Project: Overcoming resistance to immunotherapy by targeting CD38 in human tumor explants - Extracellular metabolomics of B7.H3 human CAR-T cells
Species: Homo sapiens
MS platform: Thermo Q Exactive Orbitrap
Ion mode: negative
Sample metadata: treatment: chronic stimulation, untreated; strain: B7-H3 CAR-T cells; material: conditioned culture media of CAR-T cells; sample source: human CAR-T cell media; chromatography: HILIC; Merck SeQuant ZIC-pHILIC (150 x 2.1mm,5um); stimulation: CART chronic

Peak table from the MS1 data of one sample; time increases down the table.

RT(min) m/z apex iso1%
10.97 141.019 6.5e5 -
10.97 469.203 5.7e5 21
10.97 193.035 5.2e5 -
10.97 434.864 4.4e5 -
10.97 205.052 4.3e5 -
10.97 179.062 4.0e5 -
10.97 215.032 3.3e5 -
10.97 230.996 2.7e5 -
10.97 378.886 2.7e5 -
10.97 454.838 2.6e5 -
10.97 261.061 2.5e5 -
10.97 378.072 2.4e5 -
10.97 87.045 2.4e5 -
10.97 396.083 2.3e5 -
10.99 397.079 8.8e5 16
10.99 142.998 6.1e5 -
10.99 461.057 3.8e5 -
10.99 360.944 2.7e5 -
10.99 366.974 2.6e5 -
10.99 387.010 2.5e5 -
10.99 260.909 2.3e5 -
10.99 124.988 2.2e5 -
10.99 221.012 2.1e5 -
11.00 261.007 1.6e6 13
11.00 307.030 3.2e5 -
11.00 261.024 2.1e5 -
11.02 289.032 1.3e6 -
11.02 185.009 7.6e5 -
11.02 316.937 4.7e5 -
11.02 330.952 4.2e5 -
11.02 186.004 2.6e5 -
11.02 284.040 2.6e5 -
11.02 727.066 2.5e5 -
11.04 531.110 2.2e6 13
11.04 319.030 1.2e6 10
11.04 245.030 1.0e6 -
11.04 629.089 1.0e6 20
11.04 252.924 5.1e5 -
11.04 247.045 3.7e5 -
11.04 201.004 3.5e5 -
11.04 749.050 3.5e5 -
11.04 249.061 3.3e5 -
11.04 394.067 3.2e5 -
11.04 431.046 3.1e5 -
11.04 371.025 2.9e5 -
11.04 367.068 2.6e5 -
11.04 229.035 2.6e5 -
11.06 395.063 1.4e6 13
11.06 455.115 6.9e5 -
11.06 149.009 6.1e5 -
11.06 651.070 5.4e5 -
11.06 553.092 5.1e5 -
11.06 257.030 3.8e5 -
11.06 294.993 2.6e5 -
11.06 867.279 2.4e5 -
11.06 215.114 2.3e5 -
11.06 390.981 2.2e5 -
11.06 367.052 2.0e5 -
11.08 131.082 2.0e6 5
11.08 477.068 1.2e6 20
11.08 267.107 6.2e5 -
11.08 146.993 5.2e5 -
11.08 439.130 4.5e5 -
11.08 476.072 3.2e5 -
11.08 353.053 2.8e5 -
11.08 313.003 2.2e5 -
11.08 371.134 2.1e5 -
11.10 424.041 9.2e5 -
11.10 217.035 7.2e5 -
11.10 671.322 5.4e5 25
11.10 769.301 2.9e5 -
11.10 317.146 2.2e5 -
11.10 361.153 2.0e5 -
11.12 406.031 1.3e6 -
11.12 392.015 1.0e6 -
11.12 183.029 2.8e5 -
11.12 156.077 2.2e5 -
11.12 451.053 2.1e5 -
11.12 144.066 2.1e5 -
11.14 468.067 4.5e5 -
11.16 469.063 1.6e6 18
11.16 405.128 2.0e5 -
11.18 379.032 2.1e6 13
11.18 543.178 1.6e6 21
11.18 328.937 1.2e6 10
11.18 641.156 9.3e5 22
11.18 663.139 5.7e5 16
11.18 217.119 4.4e5 -
11.18 134.987 3.9e5 -
11.18 135.020 3.2e5 -
11.18 565.161 2.6e5 -
11.18 135.073 2.5e5 -
11.18 520.074 2.0e5 -
11.20 351.037 2.4e6 12
11.20 307.047 1.5e6 -
11.20 456.992 1.0e6 16
11.20 378.036 7.5e5 -
11.20 152.986 3.6e5 -
11.20 278.056 3.0e5 -
11.20 422.789 2.3e5 51
